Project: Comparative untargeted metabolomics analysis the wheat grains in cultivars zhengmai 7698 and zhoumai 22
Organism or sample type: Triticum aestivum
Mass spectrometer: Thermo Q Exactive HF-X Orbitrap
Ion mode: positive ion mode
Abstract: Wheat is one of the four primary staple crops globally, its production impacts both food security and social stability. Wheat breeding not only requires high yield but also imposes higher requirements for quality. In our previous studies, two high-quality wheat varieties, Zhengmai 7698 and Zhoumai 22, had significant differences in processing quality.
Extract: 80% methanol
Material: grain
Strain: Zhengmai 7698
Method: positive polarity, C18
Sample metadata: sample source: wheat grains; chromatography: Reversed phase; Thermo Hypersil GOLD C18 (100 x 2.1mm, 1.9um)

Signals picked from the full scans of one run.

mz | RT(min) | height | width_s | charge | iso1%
217.084 | 5.59 | 9.7e6 | 4 | - | -
441.116 | 5.59 | 7.8e6 | 7 | 1 | 24
189.128 | 5.59 | 7.6e6 | 5 | - | -
983.280 | 5.59 | 6.0e6 | 6 | 1 | 51
577.320 | 5.59 | 5.9e6 | 11 | 1 | 30
811.279 | 5.59 | 5.2e6 | 6 | 1 | 50
681.216 | 5.59 | 3.8e6 | 5 | - | -
427.137 | 5.59 | 3.7e6 | 7 | - | -
207.138 | 5.60 | 1.2e7 | 7 | 1 | 13
239.089 | 5.60 | 9.6e6 | 5 | - | -
225.149 | 5.60 | 5.9e6 | 12 | - | -
135.081 | 5.60 | 4.3e6 | 21 | - | -
651.205 | 5.61 | 3.5e6 | 6 | 1 | 37
361.147 | 5.62 | 8.7e6 | 5 | - | -
223.094 | 5.62 | 6.0e6 | 27 | - | -
667.237 | 5.62 | 4.4e6 | 11 | - | -
425.121 | 5.63 | 1.5e7 | 5 | 1 | 24
301.108 | 5.63 | 7.1e6 | 7 | 1 | 23
245.115 | 5.63 | 6.9e6 | 5 | - | -
397.127 | 5.63 | 5.2e6 | 5 | - | -
273.131 | 5.63 | 5.0e6 | 5 | - | -
291.243 | 5.63 | 4.2e6 | 5 | - | -
621.195 | 5.63 | 3.6e6 | 8 | 1 | 38
261.037 | 5.63 | 3.5e6 | 4 | - | -
423.163 | 5.64 | 2.6e7 | 5 | 1 | 20
233.081 | 5.64 | 1.1e7 | 5 | 1 | 12
179.071 | 5.64 | 1.1e7 | 5 | - | -
459.257 | 5.64 | 9.5e6 | 7 | 1 | 22
197.079 | 5.64 | 7.7e6 | 5 | - | -
353.136 | 5.64 | 4.1e6 | 4 | - | -
575.304 | 5.64 | 4.1e6 | 23 | 1 | 30
325.107 | 5.64 | 3.4e6 | 11 | - | -
395.110 | 5.65 | 1.2e7 | 5 | 1 | 20
309.168 | 5.65 | 7.1e6 | 12 | - | -
457.242 | 5.65 | 6.6e6 | 10 | 1 | 23
637.227 | 5.65 | 4.4e6 | 7 | - | -
123.081 | 5.65 | 4.2e6 | 30 | - | -
1245.316 | 5.65 | 3.7e6 | 5 | - | -
573.288 | 5.65 | 3.5e6 | 25 | 1 | 31
441.153 | 5.66 | 1.1e7 | 5 | 1 | 22
